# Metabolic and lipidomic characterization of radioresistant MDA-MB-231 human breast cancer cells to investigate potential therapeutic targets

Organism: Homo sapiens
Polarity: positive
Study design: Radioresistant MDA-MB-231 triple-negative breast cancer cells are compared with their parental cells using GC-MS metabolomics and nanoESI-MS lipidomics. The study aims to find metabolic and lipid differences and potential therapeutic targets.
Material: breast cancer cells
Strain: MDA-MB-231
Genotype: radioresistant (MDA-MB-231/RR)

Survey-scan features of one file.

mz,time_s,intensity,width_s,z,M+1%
1033.4,105,2.1e4,5,-,-
839.8,105,2.1e4,3,-,-
584.3,105,1.9e4,1,-,-
508.3,105,1.8e4,5,-,-
583.0,105,1.8e4,6,-,-
1055.0,105,1.8e4,9,1,90
598.2,105,1.7e4,1,-,-
984.8,105,1.7e4,6,-,-
777.8,105,1.7e4,3,-,-
1071.2,105,1.6e4,6,-,-
1039.1,105,1.6e4,6,-,-
785.1,105,3.2e4,9,-,-
784.6,105,3.2e4,2,1,75
592.7,105,3.2e4,5,-,-
831.6,105,3.1e4,1,-,-
626.9,105,3.1e4,3,-,-
810.5,105,3.1e4,9,1,76
734.4,105,3.1e4,2,-,-
986.2,105,3.0e4,1,-,-
532.1,105,3.0e4,2,-,-
578.8,105,2.9e4,3,-,-
1035.3,105,2.9e4,5,1,84
822.1,105,2.9e4,3,-,-
834.6,105,2.8e4,6,1,69
825.5,105,2.7e4,1,-,-
785.4,105,2.7e4,9,-,-
830.9,105,2.6e4,2,-,-
1033.9,105,2.5e4,3,1,80
1035.9,105,2.5e4,5,-,-
830.4,105,2.4e4,7,-,-
1034.2,105,2.4e4,4,1,86
840.9,105,2.4e4,5,1,74
775.5,105,2.2e4,6,-,-
623.1,105,2.2e4,6,-,-
600.2,105,2.2e4,3,-,-
747.0,105,2.1e4,4,-,-
595.9,105,2.0e4,2,-,-
797.4,105,2.0e4,6,-,-
685.1,105,1.9e4,5,-,-
1098.6,105,1.9e4,6,-,-
1056.4,105,1.9e4,8,1,81
1087.1,105,1.9e4,5,1,94
731.8,105,1.8e4,5,-,-
687.5,105,1.7e4,4,-,-
756.5,105,1.7e4,5,1,74
1026.8,105,1.6e4,2,-,-
1008.8,105,3.3e4,3,-,-
585.8,105,3.2e4,2,-,-
608.7,105,3.0e4,5,-,-
1041.6,105,2.6e4,2,-,-
1041.2,105,2.5e4,5,1,86
1039.5,105,2.3e4,9,1,100
838.9,105,2.3e4,4,-,-
814.1,105,2.2e4,9,-,-
704.5,105,2.0e4,6,-,-
586.5,105,2.0e4,5,-,-
1040.0,105,1.9e4,2,-,-
793.1,105,1.9e4,4,-,-
718.3,105,1.9e4,2,-,-
627.4,105,1.9e4,3,-,-
841.2,105,1.8e4,5,-,-
829.2,105,1.8e4,6,-,-
1032.9,105,1.7e4,5,-,-
643.4,105,1.7e4,6,-,-
849.7,105,1.7e4,4,-,-
612.4,106,2.8e4,6,-,-
626.6,106,2.4e4,7,-,-
647.2,106,2.3e4,6,-,-
797.0,106,2.2e4,8,-,-
686.0,106,2.0e4,6,-,-
591.0,106,1.9e4,6,-,-
678.3,106,1.8e4,7,-,-
708.2,106,1.8e4,6,-,-
607.3,106,1.8e4,8,-,-
687.2,106,1.8e4,6,1,71
648.3,106,1.8e4,4,-,-
707.6,106,1.7e4,3,-,-
830.6,106,1.7e4,5,-,-
824.5,106,2.8e4,1,-,-
718.6,106,2.6e4,5,-,-
641.1,106,2.5e4,3,-,-
720.1,106,2.3e4,3,-,-
730.5,106,2.3e4,4,-,-
1086.4,106,2.2e4,5,-,-
812.6,106,2.1e4,9,-,-
628.7,106,2.0e4,6,-,-
703.5,106,2.0e4,6,-,-
606.6,106,1.9e4,2,-,-
703.9,106,1.9e4,6,-,-
806.5,106,3.4e4,2,1,72
806.2,106,3.4e4,3,-,-
806.7,106,3.2e4,5,1,76
807.4,106,2.9e4,5,-,-
763.5,106,2.6e4,2,-,-
789.9,106,2.5e4,3,-,-
764.0,106,2.3e4,2,-,-
791.3,106,2.1e4,7,-,-
792.8,106,1.7e4,2,-,-
614.6,107,3.2e4,5,-,-
831.8,107,3.1e4,5,-,-
820.9,107,3.1e4,9,-,-
587.0,107,2.8e4,6,-,-
762.8,107,2.8e4,2,-,-
1043.8,107,2.8e4,7,-,-
646.9,107,2.7e4,1,-,-
808.1,107,2.6e4,3,-,-
636.8,107,2.6e4,3,-,-
810.8,107,2.6e4,7,1,78
808.7,107,2.4e4,4,1,81
821.5,107,2.4e4,4,-,-
1088.3,107,2.4e4,3,-,-
746.3,107,2.3e4,4,-,-
616.5,107,2.2e4,2,-,-
791.0,107,2.2e4,7,-,-
634.0,107,2.1e4,3,-,-
631.4,107,2.0e4,5,-,-
577.3,107,2.0e4,6,-,-
693.3,107,1.9e4,3,-,-
613.4,107,1.9e4,3,-,-
1040.3,107,1.9e4,3,-,-
1032.3,107,1.8e4,3,-,-
639.0,107,1.8e4,4,-,-
1091.8,107,1.8e4,3,-,-
1026.3,107,1.7e4,3,-,-
830.0,107,1.7e4,3,-,-
845.7,107,1.7e4,4,-,-
957.1,107,1.6e4,3,-,-
578.5,107,3.3e4,4,1,47
734.6,107,3.2e4,5,1,54
611.4,107,2.9e4,8,-,-
733.8,107,2.9e4,9,-,-
832.6,107,2.8e4,5,-,-
985.0,107,2.8e4,4,-,-
624.9,107,2.8e4,6,-,-
627.1,107,2.7e4,3,-,-
720.5,107,2.4e4,5,-,-
895.2,107,2.4e4,2,-,-
798.3,107,2.4e4,9,-,-
799.2,107,2.3e4,8,-,-
592.5,107,2.3e4,4,-,-
1033.6,107,2.2e4,3,1,86
776.3,107,2.2e4,3,-,-
485.1,107,2.2e4,5,-,-
826.5,107,2.0e4,6,1,82
628.3,107,1.8e4,1,-,-
1055.4,107,1.7e4,3,-,-
647.4,107,1.6e4,3,-,-
833.2,107,3.3e4,5,-,-
594.9,107,3.2e4,6,-,-
594.0,107,3.2e4,5,-,-
610.0,107,3.1e4,4,-,-
798.9,107,3.0e4,5,-,-
1035.5,107,2.8e4,3,-,-
799.3,107,2.7e4,5,-,-
595.5,107,2.6e4,2,-,-
593.8,107,2.5e4,9,-,-
584.4,107,2.0e4,3,-,-
835.3,107,2.0e4,3,-,-
612.6,107,1.9e4,3,-,-
563.4,107,1.9e4,1,-,-
593.4,107,1.9e4,2,-,-
577.0,107,1.9e4,3,-,-
794.9,107,1.8e4,2,-,-
985.6,107,2.6e4,4,-,-
632.6,107,2.1e4,5,-,-
624.3,107,1.7e4,1,-,-
576.7,107,2.5e4,4,-,-
795.6,107,2.1e4,5,-,-
828.4,107,1.8e4,3,-,-
821.2,108,3.3e4,3,-,-
784.7,108,2.9e4,3,-,-
608.3,108,2.6e4,3,-,-
615.2,108,2.6e4,3,-,-
824.5,108,2.5e4,2,-,-
1034.5,108,2.4e4,4,-,-
595.2,108,2.3e4,3,-,-
625.2,108,2.2e4,3,-,-
835.1,108,2.1e4,5,-,-
596.4,108,2.0e4,8,-,-
1008.2,108,1.9e4,5,-,-
632.8,108,1.7e4,2,-,-
609.0,108,3.4e4,5,1,62
1014.3,108,3.3e4,2,-,-
609.3,108,3.2e4,6,-,-
593.2,108,2.9e4,3,-,-
774.5,108,2.8e4,9,-,-
815.4,108,2.6e4,9,-,-
532.3,108,2.5e4,2,-,-
748.4,108,2.5e4,4,-,-
624.6,108,2.4e4,5,-,-
579.0,108,2.3e4,6,-,-
747.7,108,2.2e4,8,-,-
777.3,108,2.2e4,5,-,-
607.6,108,2.2e4,6,-,-
797.5,108,2.1e4,2,-,-
842.3,108,2.1e4,5,-,-
840.3,108,2.1e4,3,-,-
1072.6,108,2.1e4,2,-,-
768.9,108,1.9e4,2,-,-
895.8,108,1.8e4,2,-,-
